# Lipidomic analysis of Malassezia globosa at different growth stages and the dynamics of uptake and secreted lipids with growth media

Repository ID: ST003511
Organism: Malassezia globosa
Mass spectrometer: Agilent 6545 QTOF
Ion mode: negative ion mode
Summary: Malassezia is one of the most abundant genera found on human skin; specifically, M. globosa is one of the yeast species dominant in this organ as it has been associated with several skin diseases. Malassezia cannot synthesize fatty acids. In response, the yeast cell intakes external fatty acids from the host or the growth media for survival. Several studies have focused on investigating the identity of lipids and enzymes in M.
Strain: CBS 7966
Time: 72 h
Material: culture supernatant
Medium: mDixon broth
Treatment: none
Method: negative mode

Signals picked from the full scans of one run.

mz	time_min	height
415.319	24.91	1.9e3
202.002	24.91	1.1e3
304.107	24.93	1.5e3
157.014	24.93	1.3e3
131.052	24.93	1.1e3
132.995	24.94	9.8e2
161.063	24.95	1.2e3
261.005	24.97	9.8e2
177.002	24.99	1.6e3
133.011	24.99	2.4e3
117.000	24.99	1.8e3
175.057	25.00	1.1e3
113.003	25.00	2.2e3
275.058	25.04	2.1e3
263.058	25.04	9.8e2
147.064	25.05	1.1e3
129.004	25.06	1.3e3
129.021	25.06	1.2e3
176.004	25.06	1.2e3
272.985	25.07	1.7e3
131.052	25.07	9.5e2
276.058	25.09	2.4e3
305.103	25.11	1.6e3
113.003	25.11	1.5e3
488.314	25.12	9.3e2
251.055	25.14	1.0e3
955.971	25.15	1.7e3
1036.994	25.21	1.1e3
172.830	25.21	1.1e3
415.316	25.22	2.0e3
271.987	25.22	1.1e3
174.007	25.22	1.0e3
161.063	25.25	1.5e3
303.055	25.25	1.0e3
173.061	25.25	1.7e3
132.014	25.27	2.0e3
357.986	25.27	1.4e3
186.007	25.28	1.1e3
166.041	25.28	9.6e2
251.055	25.29	9.5e2
415.315	25.31	1.2e3
129.976	25.31	1.2e3
415.320	25.35	1.1e3
128.999	25.37	2.0e3
189.021	25.39	1.2e3
172.064	25.40	1.2e3
161.006	25.40	1.1e3
154.974	25.47	1.1e3
129.001	25.48	1.9e3
415.307	25.48	1.0e3
241.057	25.49	1.4e3
161.063	25.51	1.3e3
107.013	25.54	9.5e2
415.314	25.55	1.4e3
255.234	25.55	1.3e3
168.836	25.55	1.0e3
358.983	25.57	1.4e3
319.100	25.58	1.0e3
104.953	25.59	9.6e2
175.004	25.60	1.5e3
207.010	25.60	1.0e3
202.002	25.62	9.7e2
157.015	25.64	1.6e3
161.006	25.65	9.4e2
217.053	25.67	1.5e3
116.928	25.68	1.3e3
147.063	25.70	9.8e2
384.935	25.71	1.6e3
114.005	25.71	1.2e3
203.003	25.71	9.4e2
459.314	25.73	1.3e3
149.008	25.77	1.8e3
955.971	25.78	1.7e3
116.928	25.78	1.2e3
154.974	25.78	9.4e2
174.007	25.81	1.2e3
206.056	25.81	1.3e3
264.056	25.82	1.4e3
232.012	25.82	1.1e3
102.060	25.82	9.9e2
220.053	25.82	9.6e2
200.060	25.84	1.1e3
224.030	25.85	1.3e3
149.009	25.85	1.5e3
158.976	25.85	1.1e3
129.005	25.86	9.8e2
175.004	25.87	1.0e3
284.268	25.87	1.3e3
315.077	25.87	9.7e2
170.833	25.88	1.2e3
139.008	25.91	2.3e3
415.312	25.92	2.1e3
176.006	25.92	1.2e3
132.001	25.93	9.5e2
123.012	25.93	9.7e2
241.058	25.94	1.0e3
357.987	25.97	1.1e3
157.014	25.97	1.1e3
275.057	25.97	1.5e3
255.234	25.97	1.2e3
